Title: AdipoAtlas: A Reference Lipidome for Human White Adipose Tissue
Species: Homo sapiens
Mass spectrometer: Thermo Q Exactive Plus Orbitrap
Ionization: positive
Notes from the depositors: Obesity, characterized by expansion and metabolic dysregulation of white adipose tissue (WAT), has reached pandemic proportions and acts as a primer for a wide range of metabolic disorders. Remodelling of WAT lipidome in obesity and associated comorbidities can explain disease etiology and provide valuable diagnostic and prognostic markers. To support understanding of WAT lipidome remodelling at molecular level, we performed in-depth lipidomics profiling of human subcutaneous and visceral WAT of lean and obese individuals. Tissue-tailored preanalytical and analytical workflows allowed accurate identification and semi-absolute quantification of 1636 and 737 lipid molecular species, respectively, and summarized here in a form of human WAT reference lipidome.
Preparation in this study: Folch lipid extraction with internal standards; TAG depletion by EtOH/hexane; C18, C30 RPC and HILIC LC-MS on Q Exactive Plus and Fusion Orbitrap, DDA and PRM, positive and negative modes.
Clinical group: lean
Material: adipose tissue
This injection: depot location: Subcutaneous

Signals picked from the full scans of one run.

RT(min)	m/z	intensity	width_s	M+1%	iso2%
0.03	158.027	1.3e7	3	6	-
0.04	176.983	3.1e6	15	-	-
0.05	259.147	8.4e6	2	13	3
0.09	158.972	4.0e6	26	-	-
0.16	199.999	5.1e6	24	6	15
0.16	181.028	3.0e6	13	-	-
0.18	158.012	5.5e6	18	-	-
0.18	157.975	2.2e7	11	-	-
0.18	175.985	6.2e6	5	-	-
0.18	177.981	2.8e6	11	-	-
0.24	157.975	2.2e7	3	5	40
0.25	175.985	5.7e6	16	-	-
0.31	157.975	2.0e7	8	4	1
0.34	199.001	4.2e7	31	6	39
0.34	198.185	5.7e6	24	-	-
0.34	181.028	4.4e6	9	6	-
0.37	158.012	4.7e6	9	-	-
0.44	157.975	1.7e7	2	-	-
0.50	229.010	6.1e6	6	9	9
0.53	157.975	9.7e6	2	-	-
0.60	429.373	2.2e8	9	27	4
0.60	432.383	4.3e6	3	38	-
0.61	446.399	3.2e8	8	31	5
0.61	444.384	7.3e6	5	37	18
0.61	427.357	7.0e6	9	27	17
0.61	440.353	5.0e6	4	28	-
0.61	428.389	4.3e6	3	41	-
0.62	234.185	2.2e7	10	16	-
0.62	462.394	6.8e6	8	34	-
0.62	530.457	5.6e6	9	33	-
0.62	419.352	5.5e6	4	30	-
0.62	431.352	5.5e6	7	29	-
0.62	648.629	3.2e6	8	52	-
0.62	401.341	2.8e6	4	-	-
0.63	279.159	1.2e8	8	18	1
0.63	428.410	3.3e7	9	29	-
0.63	663.454	3.1e7	8	43	10
0.63	484.473	2.3e7	7	31	-
0.63	482.457	1.8e7	8	31	-
0.63	420.332	1.5e7	9	20	-
0.63	556.530	1.2e7	8	36	-
0.63	445.368	1.0e7	9	25	-
0.63	636.556	8.5e6	8	44	-
0.63	632.634	8.1e6	8	52	-
0.63	644.510	8.1e6	8	-	-
0.63	464.446	7.8e6	8	-	-
0.63	415.357	6.6e6	9	21	-
0.63	577.519	6.1e6	7	53	-
0.63	538.520	5.9e6	8	39	-
0.63	575.504	4.6e6	6	44	-
0.63	452.322	4.5e6	9	24	-
0.63	578.587	4.0e6	8	52	-
0.63	289.274	3.8e6	8	-	-
0.63	299.121	3.6e6	9	-	-
0.63	327.008	3.5e6	8	-	-
0.63	792.708	3.4e6	6	57	-
0.63	603.535	3.3e6	8	40	-
0.63	403.233	3.1e6	8	-	-
0.63	522.525	3.1e6	7	-	-
0.63	463.378	2.8e6	8	-	-
0.63	382.368	9.6e7	7	27	3
0.63	444.405	3.0e7	7	25	-
0.63	205.086	2.9e7	8	14	-
0.63	610.541	2.0e7	7	42	-
0.63	612.557	1.8e7	6	40	10
0.63	680.480	1.4e7	7	44	11
0.63	820.739	1.1e7	6	63	-
0.63	294.207	1.1e7	8	21	-
0.63	584.525	1.0e7	6	35	-
0.63	850.787	9.9e6	6	61	20
0.63	391.284	9.2e6	8	26	-
0.63	568.530	7.2e6	7	40	-
0.63	565.404	6.8e6	7	45	-
0.63	286.144	6.6e6	8	-	-
0.63	582.509	6.1e6	7	47	-
0.63	150.027	4.3e6	7	-	-
0.63	608.525	4.1e6	8	47	-
0.63	250.119	3.4e6	8	-	-
0.63	549.488	3.3e6	9	44	-
0.63	844.739	3.2e6	6	47	-
0.63	313.274	3.2e6	6	-	-
0.64	876.802	3.9e7	6	64	-
0.64	848.771	2.7e7	6	64	-
0.64	638.572	1.3e7	8	41	9
0.64	900.802	1.1e7	6	-	-
0.64	165.048	1.0e7	7	10	-
0.64	822.756	1.0e7	6	60	16
0.64	872.770	9.8e6	7	-	-
0.64	385.346	7.9e6	7	35	-
0.64	641.582	7.8e6	6	39	-
0.64	606.619	4.7e6	8	62	-
0.64	794.724	4.4e6	6	60	-
0.64	818.723	4.3e6	6	55	-
0.64	339.289	4.0e6	7	-	-
0.64	181.029	3.7e6	6	-	-
0.64	305.248	3.1e6	7	-	-
0.65	902.817	2.0e7	6	65	-
0.65	846.755	1.4e7	6	65	-
0.65	309.206	8.0e6	8	-	-
0.65	550.520	5.4e6	7	40	-
0.65	905.831	3.7e6	7	60	-
0.65	556.494	3.5e6	7	36	-
0.66	350.290	8.7e6	8	-	-
0.66	898.786	4.0e6	6	64	-
0.66	306.300	3.0e6	8	-	-
0.67	901.805	7.5e6	6	-	-
0.67	873.774	5.5e6	6	-	-
0.67	227.164	3.8e6	10	-	-
0.67	436.296	3.7e6	8	34	-
0.67	333.264	3.4e6	8	-	-
0.67	310.311	3.2e6	9	-	-
0.68	338.342	1.4e8	8	22	3
0.68	430.381	5.9e7	6	37	5
0.68	874.786	3.2e7	6	63	-
0.68	904.831	5.7e6	6	-	-
0.68	861.607	5.4e6	8	26	-
0.68	370.188	4.1e6	10	-	-
0.68	599.391	4.0e6	8	32	-
0.68	275.258	3.8e6	8	-	-
0.68	233.175	3.6e6	8	-	-
0.68	568.428	3.4e6	8	-	-
0.68	352.321	3.2e6	9	-	-
0.68	229.199	3.1e6	12	-	-
0.68	377.290	3.1e6	9	-	-
0.68	221.117	3.1e6	8	-	-
0.68	487.324	3.0e6	5	-	-
0.68	414.322	3.0e6	8	-	-
0.68	806.562	2.9e6	7	51	-
0.68	164.040	2.9e6	8	-	-
0.69	415.212	7.2e7	8	25	4
0.69	432.238	6.9e7	8	26	-
0.69	267.172	3.9e7	9	17	-
0.69	294.228	3.0e7	8	15	-
0.69	171.138	2.0e7	8	11	-
0.69	394.316	1.6e7	9	-	-
0.69	211.109	9.4e6	9	-	-
0.69	336.311	6.5e6	9	-	-
0.69	165.091	6.5e6	10	-	-
0.69	301.141	6.5e6	6	-	-
0.69	227.201	6.0e6	8	-	-
0.69	422.348	5.7e6	9	22	-
0.69	336.326	5.5e6	8	22	-
0.69	510.400	5.2e6	12	-	-
0.69	247.227	5.0e6	8	-	-
0.69	163.075	4.2e6	8	-	-
0.69	308.280	4.1e6	9	-	-
0.69	352.306	3.8e6	9	-	-
0.69	443.298	3.7e6	8	-	-
0.69	437.194	3.7e6	5	-	-
0.69	219.174	3.5e6	9	-	-
0.69	329.005	3.3e6	7	-	-
0.69	416.366	3.2e6	7	-	-
0.69	422.311	3.1e6	9	-	-
0.69	446.376	2.9e6	5	-	-
0.69	277.201	2.7e7	8	14	-
0.69	485.359	4.0e6	6	-	-
0.69	183.102	3.8e6	8	-	-
0.69	378.322	3.5e6	8	-	-
0.69	466.338	3.1e6	9	-	-
0.70	316.212	2.9e7	10	18	-
0.70	860.604	7.2e6	8	-	-
0.70	466.374	7.1e6	9	26	-
0.70	251.185	6.6e6	9	-	-
0.70	460.269	5.6e6	9	26	-
0.70	350.327	5.4e6	8	27	-
0.70	675.676	4.3e6	8	53	-
0.70	366.322	3.6e6	9	-	-
0.70	399.272	3.5e6	6	-	-
0.70	324.290	3.5e6	16	-	-
0.70	510.364	3.0e6	8	-	-
0.70	440.410	2.8e6	8	-	-
0.71	207.159	1.3e8	8	11	1
0.71	205.080	9.5e7	9	13	5
0.71	438.343	1.8e7	9	28	-
0.71	380.337	9.4e6	9	20	-
0.71	179.092	7.1e6	7	-	-
0.71	299.183	6.2e6	7	-	-
0.71	394.353	6.0e6	9	27	-
0.71	395.320	4.5e6	8	-	-
0.71	291.253	3.6e6	8	-	-
0.71	219.095	3.5e6	9	-	-
0.71	726.495	3.1e6	10	48	-
0.71	408.368	3.0e6	9	-	-
0.71	319.284	3.0e6	9	-	-
0.72	224.186	4.2e7	8	12	-
0.72	235.181	3.5e7	8	17	-
0.72	223.118	1.0e7	10	16	-
0.72	240.144	4.6e6	10	-	-
0.72	346.223	3.9e6	15	-	-
0.72	252.217	3.3e6	9	-	-
0.72	196.118	3.0e6	8	-	-
0.73	179.064	6.2e6	9	-	-
0.74	245.129	2.1e7	9	15	-
0.76	228.196	2.4e7	12	-	-
0.76	229.141	9.6e6	8	12	-
0.76	438.379	7.8e6	9	23	-
0.76	452.395	2.9e6	9	26	-
0.76	482.369	1.6e7	10	28	4
0.76	275.212	1.4e7	10	18	-
0.76	173.107	1.2e7	5	16	-
0.76	424.363	1.0e7	9	24	-
0.76	410.348	5.5e6	9	24	-
0.76	396.332	4.5e6	8	22	-
0.76	214.180	4.1e6	11	-	-
0.76	294.279	3.1e6	6	-	-
0.76	562.326	3.0e6	5	24	-
0.77	172.072	3.3e7	6	7	-
0.77	312.202	1.5e7	9	12	-
0.77	216.113	9.9e6	9	11	-
0.77	193.144	4.1e6	10	-	-
0.78	312.290	9.4e7	6	19	2
0.78	482.405	9.2e6	5	30	-
0.78	496.421	3.4e6	5	28	-
0.79	526.395	1.7e7	5	28	-
0.79	298.274	1.7e7	7	21	-
0.79	468.390	1.2e7	5	26	-
0.79	554.427	6.4e6	5	34	-
0.79	454.374	6.2e6	5	25	-
0.79	440.358	5.6e6	5	18	-
0.79	317.157	2.8e6	6	-	-
0.80	546.400	3.3e6	5	36	-
0.81	209.138	4.9e6	8	-	-
0.81	606.352	4.5e6	4	27	-
0.82	570.421	1.9e7	6	31	5
0.82	644.510	1.8e7	6	41	7
0.82	173.079	1.3e7	8	-	-
0.82	512.416	1.3e7	5	27	-
0.82	526.432	1.1e7	5	25	-
0.82	356.228	1.0e7	6	17	-
0.82	498.400	7.2e6	5	27	-
0.82	598.453	6.4e6	6	34	-
0.82	540.447	4.1e6	5	24	-
0.82	654.442	3.9e6	8	32	-
0.82	159.124	3.4e6	7	-	-
0.82	650.378	3.1e6	5	31	-
0.83	698.468	4.6e6	10	38	-
0.83	484.385	4.5e6	6	32	-
0.83	243.183	3.3e6	9	26	-
0.83	384.322	3.0e6	6	-	-
0.84	151.097	5.4e7	9	8	-
0.84	168.123	1.0e7	9	7	5
0.84	204.113	6.6e6	6	13	-
0.84	590.427	3.8e6	6	32	-
0.84	270.191	2.8e6	8	-	-
0.86	556.442	8.0e6	6	32	6
0.86	570.458	6.6e6	7	35	-
0.86	642.479	4.9e6	6	34	-
0.86	240.181	4.8e6	9	14	-
0.87	195.123	2.2e8	9	8	1
0.87	217.105	3.5e7	9	9	-
0.87	218.129	2.2e7	7	12	-
0.87	614.448	1.5e7	6	35	6
0.87	212.149	1.3e7	9	9	-
0.87	542.427	5.4e6	6	28	-
0.87	528.411	3.6e6	6	33	-
0.87	518.457	3.0e6	8	-	-
0.87	634.453	3.0e6	6	36	-
0.89	279.144	2.9e6	11	-	-
0.89	600.468	5.7e6	7	35	-
0.89	326.085	5.2e6	8	22	31
0.89	742.494	5.1e6	11	-	-
0.89	686.505	4.4e6	7	37	-
0.89	177.112	2.8e6	10	-	-
0.90	658.473	1.3e7	7	32	7
0.90	614.484	4.4e6	7	37	-
0.90	586.452	3.3e6	8	32	-
0.91	372.223	1.9e7	7	16	-
0.91	288.290	7.8e6	95	-	-
0.91	323.170	3.7e6	15	16	-
0.93	232.108	6.1e6	8	14	-
0.94	358.187	9.2e6	8	21	-
0.95	786.521	4.6e6	13	48	-
0.95	730.531	3.3e6	8	-	-
0.95	644.494	3.3e6	8	35	-
0.98	284.207	4.7e6	9	-	-
0.99	239.149	1.4e8	10	11	1
0.99	256.175	6.4e7	10	10	1
0.99	261.131	2.2e7	9	10	-
0.99	702.499	1.0e7	8	42	-
0.99	348.210	4.6e6	15	24	-
1.00	424.290	3.2e6	12	44	-
1.02	416.249	1.1e7	7	19	-
1.03	830.547	4.6e6	13	42	-
1.03	340.197	3.4e6	19	-	-
1.03	774.557	3.2e6	7	40	11
1.03	460.319	3.0e6	11	20	-
1.04	746.526	8.6e6	9	41	11
1.06	184.108	3.8e6	13	-	-
1.07	446.304	7.8e6	12	51	-
1.07	759.587	4.7e6	8	41	10
1.08	570.547	7.8e6	8	39	7
1.08	874.573	3.1e6	12	49	-
1.08	460.275	5.8e6	7	-	-
1.12	305.157	1.3e7	10	13	-
1.12	246.124	6.8e6	12	16	-
1.12	223.096	4.2e6	6	16	-
1.13	300.202	1.3e8	9	12	1
1.13	283.175	5.1e7	9	11	1
1.14	790.552	6.0e6	7	47	14
1.14	807.566	4.6e6	12	-	-
1.16	468.317	1.1e7	12	44	-
1.16	806.562	1.0e7	11	-	-
1.16	384.223	8.1e6	19	17	-
1.17	482.332	3.5e6	11	23	-
1.18	202.180	4.4e7	9	12	1
1.21	158.027	3.3e6	98	-	-
1.21	311.185	7.8e6	4	18	-
1.22	428.249	1.0e7	21	-	-
1.22	504.301	3.1e6	8	24	-
1.23	426.306	6.8e6	11	45	-
1.23	167.107	4.3e6	13	12	-
1.27	349.183	6.2e6	11	16	-
1.27	344.228	1.0e8	11	16	1
1.27	269.088	5.6e6	8	12	-
1.28	504.345	3.0e6	15	56	-
1.29	256.208	1.7e7	10	14	-
1.29	327.201	1.1e7	11	15	-
1.30	472.275	1.3e7	22	23	4
1.30	490.330	7.8e6	16	46	-
1.31	244.191	2.0e7	5	13	-
1.31	255.211	4.0e6	10	-	-
1.32	226.180	1.6e7	5	13	-
1.37	448.821	3.3e6	12	27	-
1.40	448.319	6.6e6	13	-	-
1.47	388.254	7.4e7	12	18	2
1.47	393.209	3.9e6	12	16	5
1.48	512.343	5.9e6	17	16	-
1.48	371.227	2.8e6	11	21	-
1.52	512.845	3.0e6	16	11	-
1.53	470.332	5.0e6	13	50	-
1.58	153.114	4.3e6	2	-	-
1.58	151.098	3.7e6	2	-	-
1.58	165.114	3.6e6	2	-	-
1.60	516.302	1.8e7	20	23	4
1.60	480.335	3.0e6	11	51	-
1.69	432.280	6.2e7	11	20	3
1.69	437.236	3.1e6	11	21	-
1.70	534.356	4.4e6	14	53	-
1.71	296.170	8.7e6	6	12	-
1.74	492.345	3.9e6	11	52	-
1.80	340.197	3.2e6	5	15	-
1.81	199.001	2.7e7	81	7	39
1.81	560.328	2.1e7	16	26	5
1.81	502.348	3.2e6	9	49	-
1.84	409.331	4.6e7	6	28	4
1.87	476.307	4.6e7	11	22	3
1.92	278.190	8.4e6	9	21	-
1.93	198.185	5.1e6	12	-	-
1.96	200.997	1.0e7	7	-	-
1.96	181.028	3.9e6	48	8	-
1.97	314.305	2.8e6	11	23	-
2.00	153.114	2.9e6	3	-	-
2.01	282.279	1.4e8	10	17	2
2.01	157.975	1.3e7	4	6	-
2.01	158.027	3.0e6	5	-	-
2.02	300.290	6.4e8	10	19	2
2.02	298.274	6.3e6	11	21	10
2.06	200.997	9.2e6	2	-	-
2.07	286.274	6.9e7	10	17	-
2.07	268.263	1.6e7	9	18	2
2.07	191.103	3.3e6	12	-	-
2.08	251.135	3.8e6	13	-	-
2.11	202.180	3.5e7	7	11	1
2.11	248.222	6.2e6	16	-	-
2.11	274.274	5.7e6	8	18	-
2.13	604.354	1.8e7	17	31	-
2.14	521.336	1.0e7	11	-	-
2.16	214.090	5.5e7	26	-	-
2.17	520.333	4.1e7	11	-	-
2.37	295.161	4.0e6	13	-	-
2.37	192.123	3.5e6	12	-	-
2.37	235.129	2.8e6	13	-	-
2.39	333.207	7.7e6	11	33	-
2.39	158.027	3.2e6	57	-	-
2.39	218.212	2.9e6	6	16	-
2.41	324.694	4.1e6	12	31	-
2.44	564.359	6.5e7	5	27	5
2.44	648.380	2.4e7	10	31	7
2.44	569.315	4.1e6	5	27	5
2.46	278.186	3.0e6	6	29	-
2.51	154.098	5.2e6	12	8	-
2.58	408.296	6.8e6	5	21	3
2.61	246.206	6.4e6	4	12	-
2.66	278.190	4.8e7	4	20	2
2.66	608.385	4.6e7	5	27	6
2.66	355.220	3.8e7	6	33	-
2.66	692.406	2.0e7	6	-	-
2.66	346.707	1.3e7	6	30	-
2.66	587.388	4.2e6	20	22	-
2.66	357.698	3.2e6	6	9	-
2.66	613.340	3.2e6	5	28	5
2.66	313.209	3.0e6	5	29	-
2.68	693.410	6.3e6	6	-	-
2.70	264.232	5.5e6	3	18	-
2.70	339.187	4.4e6	12	13	-
2.71	153.114	3.5e6	3	7	-
2.72	151.098	3.2e6	4	-	-
2.73	272.186	2.3e7	4	13	1
2.74	248.222	5.5e7	4	14	1
2.75	288.290	1.1e8	7	18	-
